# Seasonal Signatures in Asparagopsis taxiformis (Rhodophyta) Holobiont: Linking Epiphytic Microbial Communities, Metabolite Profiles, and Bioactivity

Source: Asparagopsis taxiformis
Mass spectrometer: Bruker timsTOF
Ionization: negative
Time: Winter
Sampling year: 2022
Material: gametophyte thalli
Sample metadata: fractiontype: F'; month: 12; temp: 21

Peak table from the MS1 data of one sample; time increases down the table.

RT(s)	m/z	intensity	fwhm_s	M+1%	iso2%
13	452.8110	1.2e3	7	-	-
18	262.9072	1.3e3	5	-	-
23	174.9927	1.4e3	16	-	-
29	256.9307	5.6e3	9	-	-
29	350.8371	4.6e3	7	-	-
29	142.9987	4.4e3	11	-	-
31	397.7886	5.9e3	7	-	-
31	103.0037	5.7e3	9	-	-
31	398.7565	5.6e3	5	-	-
31	375.8916	5.4e3	10	-	-
31	120.9099	5.3e3	12	-	-
31	366.8300	5.3e3	7	-	-
31	252.9004	5.1e3	5	-	-
31	478.6643	5.1e3	7	-	-
31	290.8340	5.1e3	7	-	-
31	354.8287	5.0e3	7	-	-
31	124.9883	4.6e3	9	-	-
31	116.9829	4.5e3	9	-	-
31	338.8542	4.3e3	5	-	-
31	448.7559	4.1e3	7	-	-
31	175.0252	4.1e3	7	-	-
31	117.0193	3.7e3	11	-	-
31	139.0042	3.7e3	12	-	-
31	476.6661	3.7e3	7	-	-
31	404.7661	3.6e3	7	-	-
31	159.0303	3.6e3	7	-	-
32	199.0250	5.7e3	5	-	-
32	445.7746	5.6e3	13	-	-
32	449.7707	5.6e3	14	-	-
32	512.7548	5.0e3	8	-	-
32	436.7391	5.0e3	7	-	-
32	438.7378	4.6e3	7	-	-
32	404.7842	3.7e3	7	-	-
34	254.8179	5.2e3	8	-	-
34	200.8379	3.0e3	13	-	-
36	278.7165	4.4e3	8	-	-
36	216.8008	4.3e3	6	-	-
36	294.6888	3.1e3	8	-	-
36	238.9061	2.7e3	6	-	-
36	326.7027	2.7e3	6	-	-
37	342.6752	4.7e3	10	-	-
37	340.6773	2.7e3	10	-	-
37	202.8357	1.6e3	8	-	-
39	344.6736	3.2e3	9	-	-
39	469.5798	2.0e3	9	-	-
40	388.6633	5.6e3	15	-	-
40	132.9821	5.4e3	8	-	-
40	160.9768	2.6e3	8	-	-
40	392.6609	2.6e3	12	-	-
40	332.9825	1.7e3	8	-	-
42	374.9927	3.4e3	14	-	-
42	158.9975	2.1e3	8	-	-
42	337.7405	1.9e3	10	-	-
42	515.5675	1.7e3	8	-	-
43	220.9965	2.6e3	31	-	-
43	398.6553	1.4e3	8	-	-
44	217.8877	2.8e3	17	-	-
45	215.8489	5.2e3	20	-	-
45	440.6452	3.8e3	19	-	-
45	310.9428	3.3e3	22	-	-
45	217.8469	2.2e3	19	-	-
45	200.0568	1.9e3	11	-	-
45	439.6478	1.5e3	14	-	-
46	140.0356	2.3e3	18	-	-
46	563.5540	2.0e3	16	-	-
46	228.8513	1.7e3	18	-	-
46	232.8467	1.4e3	11	-	-
47	230.8490	3.4e3	19	-	-
47	213.8512	2.2e3	19	-	-
47	153.9161	1.9e3	12	-	-
51	227.2017	1.3e3	10	-	-
53	386.7385	1.5e3	10	-	-
54	444.6438	4.8e3	22	-	-
54	446.6405	2.9e3	22	-	-
56	256.8459	3.1e3	37	-	-
60	382.8181	1.7e3	43	-	-
61	238.8355	2.4e3	9	-	-
61	364.7491	2.0e3	5	-	-
62	286.8217	5.8e3	6	-	-
62	292.7647	4.4e3	7	-	-
62	240.8333	4.2e3	10	-	-
62	294.7624	3.9e3	7	-	-
62	366.7481	2.0e3	5	-	-
62	290.7666	1.7e3	5	-	-
62	240.8509	1.5e3	29	-	-
62	282.8712	1.3e3	5	-	-
63	242.8310	2.1e3	9	-	-
66	332.8098	5.8e3	9	-	-
66	412.7356	2.9e3	8	-	-
66	340.7508	2.1e3	8	-	-
66	410.7378	1.7e3	4	-	-
67	398.6549	1.3e3	19	-	-
69	190.9189	2.4e3	58	-	-
69	244.8469	1.5e3	22	-	-
71	111.0454	2.6e3	8	-	-
72	340.9117	1.1e3	6	-	-
73	242.8490	2.7e3	40	-	-
76	256.8911	3.6e3	67	-	-
76	298.9016	1.7e3	74	-	-
77	198.9539	1.4e3	14	-	-
78	232.8969	1.6e3	14	-	-
79	252.8936	1.7e3	36	-	-
79	494.6407	1.5e3	6	-	-
82	121.0296	3.4e3	54	-	-
86	219.9072	1.5e3	36	-	-
88	312.8234	1.3e3	6	-	-
89	350.7350	1.3e3	21	-	-
91	160.8432	1.7e3	9	-	-
92	176.9366	1.2e3	22	-	-
93	146.9492	4.0e3	11	-	-
94	328.7233	1.9e3	9	-	-
94	326.7257	1.5e3	7	-	-
94	344.7403	1.4e3	21	-	-
95	252.7517	2.8e3	80	-	-
95	116.9507	2.2e3	183	-	-
95	428.8273	1.2e3	6	-	-
96	250.7539	3.1e3	78	-	-
100	156.9433	2.5e3	233	-	-
101	322.8630	2.5e3	112	-	-
101	146.0251	1.2e3	8	-	-
102	298.7402	2.2e3	74	-	-
103	198.9540	1.6e3	15	-	-
105	296.7424	1.3e3	40	-	-
107	235.9055	1.6e3	21	-	-
109	388.8345	1.9e3	139	-	-
117	264.9259	1.7e3	139	-	-
118	398.6550	1.4e3	8	-	-
120	190.9182	1.1e3	6	-	-
124	198.9539	1.4e3	26	-	-
126	252.8932	1.6e3	29	-	-
135	306.8970	1.2e3	6	-	-
139	276.7998	1.2e3	5	-	-
139	202.9873	1.2e3	5	-	-
140	255.2331	1.5e3	68	-	-
145	398.6546	1.3e3	41	-	-
163	226.8317	1.3e3	10	-	-
170	262.9078	1.2e3	9	-	-
173	198.9541	1.2e3	22	-	-
196	176.9362	1.8e3	134	-	-
200	262.9079	1.4e3	12	-	-
202	322.8631	1.4e3	15	-	-
205	255.2331	1.4e3	21	-	-
207	100.9859	1.3e3	8	-	-
211	288.8875	2.4e3	177	-	-
211	252.7518	1.4e3	24	-	-
212	141.0171	3.1e3	319	-	-
223	246.9268	4.5e3	25	-	-
224	388.8342	1.2e3	13	-	-
229	100.9858	1.2e3	10	-	-
230	222.9152	4.8e3	224	-	-
231	264.0519	1.1e3	7	-	-
232	338.8338	2.0e3	44	-	-
233	204.9136	1.4e3	13	-	-
234	294.8441	3.2e3	49	-	-
234	328.8798	3.2e3	173	-	-
234	272.8232	3.0e3	28	-	-
234	292.8460	2.3e3	70	-	-
235	296.8420	2.2e3	44	-	-
237	276.8186	3.8e3	28	-	-
238	162.9604	1.2e3	11	-	-
239	120.9100	1.4e3	26	-	-
242	118.9121	1.4e3	12	-	-
243	372.8235	1.9e3	22	-	-
243	116.9507	1.4e3	22	-	-
245	262.9081	1.3e3	7	-	-
246	416.6807	1.5e3	37	-	-
247	500.8163	1.4e3	13	-	-
249	543.6262	2.3e3	21	-	-
249	276.8130	1.5e3	9	-	-
251	418.6784	2.6e3	37	-	-
251	574.6327	1.7e3	24	-	-
251	255.2332	1.4e3	22	-	-
252	394.8512	2.7e3	138	-	-
252	228.8330	1.6e3	14	-	-
254	545.6244	2.1e3	19	-	-
254	434.8440	1.7e3	69	-	-
254	226.8330	1.3e3	10	-	-
255	468.6630	1.8e3	32	-	-
255	462.6686	1.8e3	31	-	-
255	100.9857	1.2e3	6	-	-
256	420.6766	1.9e3	47	-	-
256	174.9927	1.1e3	11	-	-
257	464.6668	4.6e3	33	-	-
257	466.6648	4.4e3	35	-	-
258	420.1880	3.0e3	6	-	-
259	290.7668	1.7e3	50	-	-
259	406.7250	1.5e3	25	-	-
261	400.8685	1.9e3	88	-	-
262	296.7607	1.8e3	44	-	-
262	368.7627	1.8e3	32	-	-
262	366.7650	1.5e3	30	-	-
262	310.8389	1.3e3	6	-	-
264	140.9784	1.6e3	39	-	-
265	334.8967	2.9e3	99	-	-
265	100.9858	1.2e3	6	-	-
266	206.9503	3.3e3	262	-	-
267	294.7626	4.9e3	55	-	-
268	292.7646	4.5e3	62	-	-
268	310.8569	1.9e3	7	-	-
268	204.9137	1.6e3	67	-	-
270	308.8595	3.2e3	11	-	-
270	318.7615	1.9e3	10	-	-
270	354.8477	1.8e3	8	-	-
270	306.8619	1.7e3	7	-	-
271	352.8493	3.0e3	14	-	-
271	508.5884	1.6e3	6	-	-
271	268.8279	1.5e3	19	-	-
272	195.1028	2.9e3	17	-	-
272	510.5873	1.8e3	7	-	-
273	322.7575	5.1e3	15	-	-
273	162.9604	1.2e3	17	-	-
274	324.7557	2.3e3	14	-	-
275	320.7595	5.1e3	17	-	-
276	100.9860	1.2e3	6	-	-
277	472.6683	2.6e3	16	-	-
277	316.7953	1.9e3	13	-	-
277	368.8277	1.2e3	8	-	-
279	480.6600	2.3e3	14	-	-
279	366.8290	2.2e3	20	-	-
279	272.8055	1.6e3	6	-	-
282	524.6499	4.0e3	7	-	-
282	522.6519	4.0e3	8	-	-
282	368.7274	2.6e3	18	-	-
282	376.7496	2.0e3	14	-	-
282	520.6549	1.9e3	7	-	-
282	526.6480	1.6e3	4	-	-
282	363.7243	1.3e3	13	-	-
283	380.7454	4.7e3	16	-	-
283	378.7472	4.6e3	18	-	-
283	362.7338	2.9e3	17	-	-
283	382.7430	1.8e3	14	-	-
283	120.9095	1.6e3	88	-	-
283	288.8869	1.4e3	8	-	-
283	484.6714	1.2e3	9	-	-
284	304.8317	4.8e3	13	-	-
284	306.8291	3.3e3	12	-	-
284	319.1555	1.5e3	8	-	-
284	365.7229	1.3e3	8	-	-
285	302.8341	2.5e3	14	-	-
285	470.6740	1.8e3	10	-	-
285	426.7514	1.5e3	12	-	-
285	227.0568	1.4e3	6	-	-
285	162.9604	1.2e3	18	-	-
286	420.7767	1.7e3	4	-	-
286	468.6756	1.6e3	8	-	-
286	312.9150	1.5e3	36	-	-
286	292.8464	1.2e3	9	-	-
288	524.6846	1.9e3	16	-	-
289	471.6880	4.1e3	10	-	-
289	467.6914	4.1e3	10	-	-
289	496.9333	1.6e3	21	-	-
289	552.6617	1.5e3	5	-	-
290	469.6900	5.8e3	10	-	-
290	314.8165	2.7e3	12	-	-
290	316.8145	2.4e3	12	-	-
290	550.6633	2.2e3	7	-	-
290	548.6660	1.4e3	5	-	-
290	100.9859	1.3e3	13	-	-
290	418.7607	1.2e3	6	-	-
290	424.6680	1.2e3	6	-	-
291	228.9143	1.6e3	6	-	-
291	270.9803	1.4e3	5	-	-
291	518.6636	1.2e3	4	-	-
292	424.8896	4.1e3	10	-	-
292	298.9756	3.9e3	8	-	-
292	312.8368	2.2e3	24	-	-
292	308.8409	2.1e3	25	-	-
292	570.7434	2.0e3	11	-	-
292	516.6633	1.5e3	7	-	-
293	310.8390	4.5e3	15	-	-
293	296.9775	4.2e3	8	-	-
293	420.8934	4.2e3	8	-	-
293	390.7649	3.9e3	19	-	-
293	572.7422	2.6e3	7	-	-
293	574.7397	2.1e3	5	-	-
293	350.9065	1.9e3	7	-	-
293	394.7598	1.8e3	16	-	-
293	244.8283	1.7e3	14	-	-
293	268.9824	1.6e3	4	-	-
293	522.6853	1.4e3	7	-	-
293	501.6878	1.4e3	6	-	-
294	392.7631	4.0e3	15	-	-
294	230.9305	2.2e3	19	-	-
294	639.5998	1.3e3	7	-	-
295	330.7213	5.9e3	25	-	-
295	589.6148	3.9e3	34	-	-
295	388.7666	1.7e3	8	-	-
295	637.6013	1.3e3	22	-	-
296	591.6129	5.2e3	34	-	-
296	344.8993	5.0e3	10	-	-
296	280.0832	3.9e3	12	-	-
296	400.7496	1.8e3	12	-	-
296	325.8860	1.8e3	7	-	-
296	162.9604	1.2e3	18	-	-
297	340.9033	5.0e3	11	-	-
297	324.7278	3.0e3	24	-	-
297	398.7523	2.5e3	7	-	-
297	232.9285	1.9e3	15	-	-
297	332.7199	1.4e3	17	-	-
298	593.6110	3.5e3	37	-	-
298	396.7543	1.9e3	5	-	-
300	430.8287	5.4e3	8	-	-
300	648.5995	2.9e3	8	-	-
300	178.0512	1.6e3	8	-	-
300	659.5856	1.4e3	5	-	-
300	182.9889	1.4e3	32	-	-
300	338.8339	1.3e3	11	-	-
301	650.5982	5.9e3	8	-	-
301	652.5968	5.2e3	8	-	-
301	654.5944	2.5e3	8	-	-
302	274.8214	2.4e3	59	-	-
302	438.8862	1.5e3	5	-	-
303	368.8442	4.3e3	10	-	-
303	516.7432	3.6e3	9	-	-
303	370.8420	2.4e3	9	-	-
303	140.9194	1.7e3	44	-	-
303	310.0939	1.6e3	5	-	-
303	576.8591	1.6e3	21	-	-
304	514.7452	4.1e3	9	-	-
304	276.8196	2.5e3	50	-	-
304	366.8462	2.5e3	11	-	-
304	142.9173	1.7e3	84	-	-
304	512.7471	1.7e3	5	-	-
304	578.8588	1.5e3	16	-	-
304	612.7374	1.3e3	8	-	-
307	620.5880	5.6e3	25	-	-
307	460.6353	2.9e3	9	-	-
307	622.5863	2.9e3	26	-	-
307	178.8444	2.3e3	143	-	-
307	392.8630	2.0e3	9	-	-
307	458.6380	1.8e3	9	-	-
307	462.6330	1.8e3	5	-	-
307	368.7459	1.6e3	10	-	-
308	390.8646	3.4e3	9	-	-
308	388.8667	1.8e3	5	-	-
308	502.8766	1.6e3	7	-	-
308	299.0451	1.5e3	17	-	-
311	424.6679	3.8e3	8	-	-
311	422.6706	3.2e3	9	-	-
311	344.7412	2.8e3	11	-	-
311	426.6656	2.7e3	9	-	-
311	350.7343	2.3e3	7	-	-
311	380.8807	2.2e3	10	-	-
311	335.0517	2.0e3	5	-	-
311	448.7700	2.0e3	5	-	-
311	530.8124	2.0e3	5	-	-
311	532.8113	1.9e3	7	-	-
311	378.8830	1.6e3	7	-	-
312	428.7442	2.7e3	12	-	-
312	358.7383	2.1e3	7	-	-
312	360.7366	1.8e3	13	-	-
312	241.0754	1.3e3	21	-	-
314	430.7420	3.0e3	7	-	-
314	180.8423	2.2e3	127	-	-
314	217.0621	2.1e3	7	-	-
314	558.6717	1.9e3	7	-	-
314	118.9115	1.8e3	104	-	-
314	426.7471	1.7e3	5	-	-
315	518.6768	4.5e3	13	-	-
315	556.6755	2.1e3	8	-	-
316	388.7489	4.9e3	8	-	-
316	390.7473	4.5e3	11	-	-
316	290.9532	3.0e3	8	-	-
316	386.7512	2.3e3	8	-	-
316	670.5252	1.4e3	10	-	-
318	396.7231	5.0e3	8	-	-
318	228.8332	4.8e3	35	-	-
318	392.7271	4.8e3	8	-	-
318	230.8311	2.6e3	47	-	-
318	226.8344	2.4e3	46	-	-
318	196.0439	2.1e3	7	-	-
318	315.1354	2.1e3	11	-	-
318	333.1454	1.7e3	9	-	-
318	668.5272	1.7e3	11	-	-
319	376.7312	4.9e3	6	-	-
319	378.7291	4.1e3	7	-	-
319	616.5920	3.4e3	26	-	-
319	432.7571	2.0e3	9	-	-
319	432.6938	1.7e3	33	-	-
319	292.8461	1.5e3	40	-	-
319	430.7593	1.5e3	6	-	-
319	204.9138	1.2e3	7	-	-
320	196.0617	5.9e3	14	-	-
320	612.7365	2.0e3	13	-	-
320	261.0599	1.7e3	29	-	-
322	363.1026	4.8e3	9	-	-
322	446.6479	4.3e3	15	-	-
322	420.6757	3.1e3	33	-	-
322	221.0674	2.2e3	30	-	-
322	442.7108	1.6e3	6	-	-
322	440.7148	1.6e3	6	-	-
322	308.7594	1.4e3	18	-	-
322	444.7576	1.4e3	9	-	-
322	140.9783	1.2e3	10	-	-
322	430.6967	1.2e3	25	-	-
323	502.8001	3.7e3	8	-	-
323	500.8028	3.7e3	9	-	-
323	544.5390	3.5e3	6	-	-
323	534.5511	2.9e3	7	-	-
323	414.6822	2.6e3	20	-	-
